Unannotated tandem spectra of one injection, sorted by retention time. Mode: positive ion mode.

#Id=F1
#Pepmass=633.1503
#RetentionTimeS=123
mass  Abund
633.1503  100
623.0342  5
288.9077  4
317.4968  4
$$$$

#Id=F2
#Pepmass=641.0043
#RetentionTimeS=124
mass  Abund
602.0232  100
622.0345  38
603.0316  23
638.1418  22
639.1439  18
539.9932  16
465.4664  16
433.9156  15
604.0264  14
$$$$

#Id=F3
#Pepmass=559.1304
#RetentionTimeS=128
mass  Abund
559.1301  100
408.8341  3
288.9073  3
286.9904  3
$$$$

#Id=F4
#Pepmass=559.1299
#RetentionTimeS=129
mass  Abund
559.1304  100
257.9146  3
378.8702  3
420.9531  3
$$$$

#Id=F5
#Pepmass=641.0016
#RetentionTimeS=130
mass  Abund
602.0226  100
622.0278  33
638.1443  26
603.0269  19
641.0078  19
295.9349  16
344.8615  15
582.0154  15
220.9282  14
571.2815  14
$$$$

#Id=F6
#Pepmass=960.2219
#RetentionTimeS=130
mass  Abund
644.0104  100
339.1842  46
341.1987  23
340.1825  16
645.0125  8
357.1974  6
355.0591  5
$$$$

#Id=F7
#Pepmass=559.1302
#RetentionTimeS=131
mass  Abund
559.1294  100
301.0624  4
288.9062  4
358.0557  3
$$$$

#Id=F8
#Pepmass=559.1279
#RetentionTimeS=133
mass  Abund
559.1277  100
440.8939  4
225.0225  4
470.9343  3
494.8974  3
441.1656  3
$$$$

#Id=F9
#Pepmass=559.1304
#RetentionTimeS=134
mass  Abund
559.1312  100
475.7988  4
452.0090  3
162.9006  3
$$$$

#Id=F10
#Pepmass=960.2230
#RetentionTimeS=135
mass  Abund
644.0114  100
339.1839  70
341.1965  26
645.0065  13
239.0762  10
957.2738  9
622.0344  9
225.0308  9
357.1986  8
958.2597  8
342.2060  6
299.0613  5
$$$$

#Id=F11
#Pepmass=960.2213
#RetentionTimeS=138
mass  Abund
644.0125  100
339.1831  47
645.0126  25
357.1946  19
622.0350  15
341.1959  13
358.1984  10
340.1880  8
342.2033  7
355.0553  5
646.0251  5
225.0294  5
$$$$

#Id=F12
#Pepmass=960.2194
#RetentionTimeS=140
mass  Abund
644.0116  100
339.1859  37
340.1919  16
429.0812  14
357.1916  10
341.1963  8
645.0221  8
158.9396  6
646.0121  5
342.2012  5
299.0485  5
958.2553  5
622.0207  4
$$$$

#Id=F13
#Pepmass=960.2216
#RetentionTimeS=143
mass  Abund
644.0103  100
339.1845  45
341.2003  19
340.1878  18
645.0176  15
357.1936  12
299.0476  11
239.0826  9
845.9503  6
359.0225  6
342.1970  6
680.8789  6
607.6019  5
957.2667  5
780.2170  5
$$$$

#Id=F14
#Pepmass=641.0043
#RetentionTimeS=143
mass  Abund
602.0195  100
622.0331  37
603.0184  29
641.0097  29
638.1491  26
539.9915  25
163.0369  12
466.8786  11
584.7698  11
554.7943  11
$$$$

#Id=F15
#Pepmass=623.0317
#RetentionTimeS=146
mass  Abund
623.0317  100
540.0036  85
477.9850  33
558.0151  30
455.9823  20
475.9898  19
393.9644  19
413.9704  14
415.9670  13
331.9432  11
541.0057  10
289.9299  8
351.9494  7
457.9771  6
353.9453  5
478.9800  4
333.9391  4
395.9584  4
290.9142  4
$$$$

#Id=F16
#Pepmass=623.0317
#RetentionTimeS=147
mass  Abund
623.0316  100
540.0032  85
477.9851  30
558.0154  27
475.9898  20
393.9619  19
455.9816  17
413.9691  12
415.9666  11
331.9433  10
541.0054  10
351.9500  7
289.9297  6
457.9782  5
353.9464  4
$$$$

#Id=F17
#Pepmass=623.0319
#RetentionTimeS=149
mass  Abund
623.0315  100
540.0035  82
477.9854  30
558.0146  29
393.9633  21
475.9895  19
455.9832  17
413.9700  11
415.9667  11
331.9431  9
541.0069  9
351.9494  7
289.9298  6
457.9787  5
269.9225  4
290.9143  4
291.9265  4
353.9454  4
$$$$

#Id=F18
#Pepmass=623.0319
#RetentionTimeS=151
mass  Abund
623.0318  100
540.0042  89
477.9848  34
558.0151  28
393.9625  20
475.9902  19
455.9822  17
415.9667  13
413.9702  12
331.9430  9
541.0065  9
351.9511  7
289.9300  5
457.9787  5
353.9481  4
395.9594  4
373.9548  4
478.9843  4
559.0207  4
269.9228  4
$$$$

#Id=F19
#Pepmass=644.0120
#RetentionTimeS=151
mass  Abund
644.0098  100
602.0246  28
622.0366  7
518.0117  5
604.0308  5
$$$$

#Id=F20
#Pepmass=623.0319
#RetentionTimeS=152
mass  Abund
623.0319  100
540.0043  90
477.9853  35
558.0155  30
393.9629  20
475.9901  20
455.9829  19
415.9663  13
413.9707  13
541.0058  10
331.9419  10
351.9507  9
289.9307  6
457.9768  5
353.9469  5
269.9235  4
373.9540  4
395.9582  4
478.9854  4
291.9271  4
$$$$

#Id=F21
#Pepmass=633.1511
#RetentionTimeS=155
mass  Abund
633.1497  100
427.3641  4
227.0276  3
$$$$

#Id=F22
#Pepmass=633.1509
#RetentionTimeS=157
mass  Abund
633.1506  100
622.0287  7
357.0567  4
328.9342  4
631.1723  4
188.8947  4
$$$$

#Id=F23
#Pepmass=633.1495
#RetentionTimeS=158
mass  Abund
633.1520  100
284.9969  4
299.0437  4
$$$$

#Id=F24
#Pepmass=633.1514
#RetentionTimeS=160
mass  Abund
633.1519  100
622.0247  6
480.8407  4
358.1711  3
$$$$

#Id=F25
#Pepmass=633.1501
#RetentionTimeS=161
mass  Abund
633.1519  100
498.7863  4
356.9591  4
622.0310  4
523.8716  3
$$$$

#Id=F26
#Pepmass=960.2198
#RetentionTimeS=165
mass  Abund
644.0087  100
341.1993  39
339.1835  37
645.0109  20
340.1869  10
622.0224  8
342.1987  8
835.0346  7
239.0730  6
355.0624  6
357.1949  6
359.0164  5
958.2612  5
$$$$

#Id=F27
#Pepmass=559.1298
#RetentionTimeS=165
mass  Abund
559.1280  100
260.9860  4
424.9052  3
463.3214  3
282.0345  3
$$$$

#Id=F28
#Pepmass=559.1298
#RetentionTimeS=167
mass  Abund
559.1299  100
490.8124  4
$$$$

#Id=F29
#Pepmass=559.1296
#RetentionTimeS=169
mass  Abund
559.1296  100
246.9707  3
348.9028  3
486.1178  3
$$$$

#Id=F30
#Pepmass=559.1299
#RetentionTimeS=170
mass  Abund
559.1310  100
355.0607  3
$$$$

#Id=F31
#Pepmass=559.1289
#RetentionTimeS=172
mass  Abund
559.1290  100
$$$$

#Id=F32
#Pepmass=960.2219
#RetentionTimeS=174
mass  Abund
644.0127  100
339.1821  43
341.1972  16
340.1876  15
357.1931  12
359.0192  11
645.0107  11
300.0462  6
239.0738  6
488.9907  6
$$$$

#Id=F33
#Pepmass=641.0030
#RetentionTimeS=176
mass  Abund
602.0206  100
622.0335  47
504.9203  22
540.0026  19
430.8617  15
$$$$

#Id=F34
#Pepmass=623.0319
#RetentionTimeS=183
mass  Abund
623.0315  100
540.0040  87
477.9848  31
558.0153  27
475.9893  19
393.9619  18
455.9820  16
413.9696  11
331.9431  9
415.9658  9
541.0063  9
351.9497  6
457.9784  6
289.9313  5
373.9567  4
395.9581  4
269.9214  4
333.9392  4
353.9454  4
291.9258  4
290.9136  4
125.9634  4
$$$$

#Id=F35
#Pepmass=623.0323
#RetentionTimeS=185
mass  Abund
623.0322  100
540.0043  91
477.9848  31
558.0153  29
393.9625  20
475.9890  18
455.9829  14
415.9656  13
541.0062  13
413.9712  12
331.9426  12
351.9495  7
457.9789  6
289.9301  5
269.9222  4
333.9383  4
395.9606  4
353.9479  4
291.9261  4
373.9573  4
$$$$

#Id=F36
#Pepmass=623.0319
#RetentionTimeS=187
mass  Abund
623.0318  100
540.0037  87
477.9855  34
558.0153  31
393.9627  21
475.9901  21
455.9824  18
413.9705  13
415.9667  12
331.9437  11
541.0055  10
351.9504  8
289.9299  6
457.9798  5
291.9250  4
329.9499  4
395.9599  4
290.9142  4
353.9481  4
269.9233  4
$$$$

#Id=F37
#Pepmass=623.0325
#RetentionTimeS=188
mass  Abund
623.0321  100
540.0043  89
477.9851  33
558.0160  28
475.9897  19
393.9631  19
455.9833  19
415.9666  13
413.9713  13
331.9440  10
541.0062  10
351.9508  7
457.9803  5
289.9301  5
559.0182  4
373.9549  4
269.9223  4
290.9147  4
333.9377  4
352.9335  4
$$$$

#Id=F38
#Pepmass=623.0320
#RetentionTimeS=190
mass  Abund
623.0318  100
540.0031  89
477.9850  31
558.0159  28
475.9892  20
393.9633  18
455.9814  16
415.9659  11
413.9709  11
331.9431  10
541.0071  10
351.9514  7
289.9300  6
457.9768  5
373.9563  4
$$$$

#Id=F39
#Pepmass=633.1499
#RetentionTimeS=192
mass  Abund
633.1464  100
430.6760  4
227.0294  4
622.0315  4
355.0532  4
$$$$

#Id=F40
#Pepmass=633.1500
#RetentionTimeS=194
mass  Abund
633.1494  100
622.0244  10
631.1702  7
315.1800  5
411.8096  4
$$$$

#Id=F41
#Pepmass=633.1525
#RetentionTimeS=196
mass  Abund
633.1486  100
158.9416  6
486.8457  5
299.0455  4
622.0308  4
$$$$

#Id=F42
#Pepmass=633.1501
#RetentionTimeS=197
mass  Abund
633.1490  100
499.9333  4
$$$$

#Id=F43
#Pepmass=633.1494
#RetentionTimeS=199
mass  Abund
633.1506  100
622.0222  4
343.9534  3
$$$$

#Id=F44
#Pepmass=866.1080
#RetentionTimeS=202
mass  Abund
245.0617  100
644.0073  16
246.0652  14
622.0377  4
263.0757  3
$$$$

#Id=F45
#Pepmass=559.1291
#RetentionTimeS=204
mass  Abund
559.1294  100
414.1021  4
366.9314  3
295.1897  3
$$$$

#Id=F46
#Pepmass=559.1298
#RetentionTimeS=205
mass  Abund
559.1283  100
368.4297  4
413.0147  4
245.0658  3
$$$$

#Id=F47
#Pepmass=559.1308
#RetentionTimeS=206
mass  Abund
559.1293  100
454.8907  3
464.9879  3
$$$$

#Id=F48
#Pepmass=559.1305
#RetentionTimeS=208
mass  Abund
559.1301  100
356.8967  3
480.8026  3
$$$$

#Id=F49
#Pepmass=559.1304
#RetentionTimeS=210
mass  Abund
559.1301  100
345.0344  4
223.0493  4
220.9160  3
$$$$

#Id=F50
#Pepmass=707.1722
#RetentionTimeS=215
mass  Abund
707.1725  100
644.0139  27
389.1855  6
622.0184  5
357.0551  5
536.6434  5
426.9581  5
$$$$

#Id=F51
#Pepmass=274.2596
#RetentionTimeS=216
mass  Abund
274.2599  100
256.2472  18
257.1986  15
84.9256  11
106.0543  10
88.0427  10
102.0598  5
230.2281  5
206.9595  4
214.1441  3
212.2149  3
70.0269  3
140.8917  3
257.2523  3
107.0605  3
159.0926  3
258.2021  2
213.2211  2
229.9848  2
198.0247  2
194.9272  2
$$$$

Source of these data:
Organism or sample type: Cyanobacteria
Mass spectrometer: maXis
Study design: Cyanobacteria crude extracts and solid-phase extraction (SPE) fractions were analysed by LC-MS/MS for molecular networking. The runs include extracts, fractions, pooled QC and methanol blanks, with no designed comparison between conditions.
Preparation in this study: Extracts and SPE fractions; UltiMate 3000 UPLC, Kinetex 1.7 um C18 column (50x2.1 mm), maXis Impact HD Q-TOF with ESI, Bruker.
Sample: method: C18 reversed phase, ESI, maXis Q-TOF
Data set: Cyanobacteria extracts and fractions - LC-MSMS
